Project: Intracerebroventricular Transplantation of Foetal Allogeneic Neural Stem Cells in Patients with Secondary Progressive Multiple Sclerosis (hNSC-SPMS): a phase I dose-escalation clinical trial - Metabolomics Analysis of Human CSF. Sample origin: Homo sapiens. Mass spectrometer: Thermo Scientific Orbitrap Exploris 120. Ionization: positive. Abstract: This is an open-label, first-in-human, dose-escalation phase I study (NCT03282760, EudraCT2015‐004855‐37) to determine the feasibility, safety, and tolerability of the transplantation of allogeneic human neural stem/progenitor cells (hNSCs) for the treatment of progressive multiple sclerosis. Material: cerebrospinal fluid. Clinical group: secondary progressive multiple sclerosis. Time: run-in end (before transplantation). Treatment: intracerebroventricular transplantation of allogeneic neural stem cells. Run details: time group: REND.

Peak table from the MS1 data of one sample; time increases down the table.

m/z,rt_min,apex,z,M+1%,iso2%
97.515,1.89,3.2e5,-,-,-
94.045,1.89,2.8e5,-,-,-
217.191,1.89,2.6e5,-,-,-
154.556,1.89,2.2e5,-,-,-
111.522,1.89,1.9e5,-,-,-
137.096,1.89,1.9e5,-,-,-
272.058,1.89,1.8e5,-,-,-
156.991,1.89,1.6e5,-,-,-
195.113,1.89,1.5e5,-,-,-
144.066,1.89,1.5e5,-,-,-
332.288,1.89,1.5e5,-,-,-
235.094,1.89,1.4e5,-,-,-
297.242,1.89,1.2e5,-,-,-
365.241,1.89,1.2e5,-,-,-
253.216,1.89,1.1e5,-,-,-
128.071,1.89,9.9e4,-,-,-
104.507,1.89,9.8e4,-,-,-
112.519,1.89,8.4e4,-,-,-
965.493,1.89,8.1e4,-,-,-
862.980,1.89,8.0e4,-,-,-
213.112,1.89,7.7e4,-,-,-
143.107,1.89,6.6e4,-,-,-
272.230,1.89,6.1e4,-,-,-
94.502,1.89,6.1e4,-,-,-
185.154,1.89,5.9e4,-,-,-
166.086,1.89,5.9e4,-,-,-
295.115,1.89,4.8e4,-,-,-
859.350,1.89,4.1e4,-,-,-
119.086,1.89,3.7e5,-,-,-
210.089,1.89,3.5e5,-,-,-
99.014,1.89,3.1e5,-,-,-
102.055,1.89,1.7e5,-,-,-
255.232,1.89,1.5e5,-,-,-
170.096,1.89,1.4e5,-,-,-
84.081,1.89,1.2e5,-,-,-
87.004,1.89,1.2e5,-,-,-
465.127,1.89,1.1e5,-,-,-
80.050,1.89,9.7e4,-,-,-
152.995,1.89,9.5e4,-,-,-
157.989,1.89,9.3e4,-,-,-
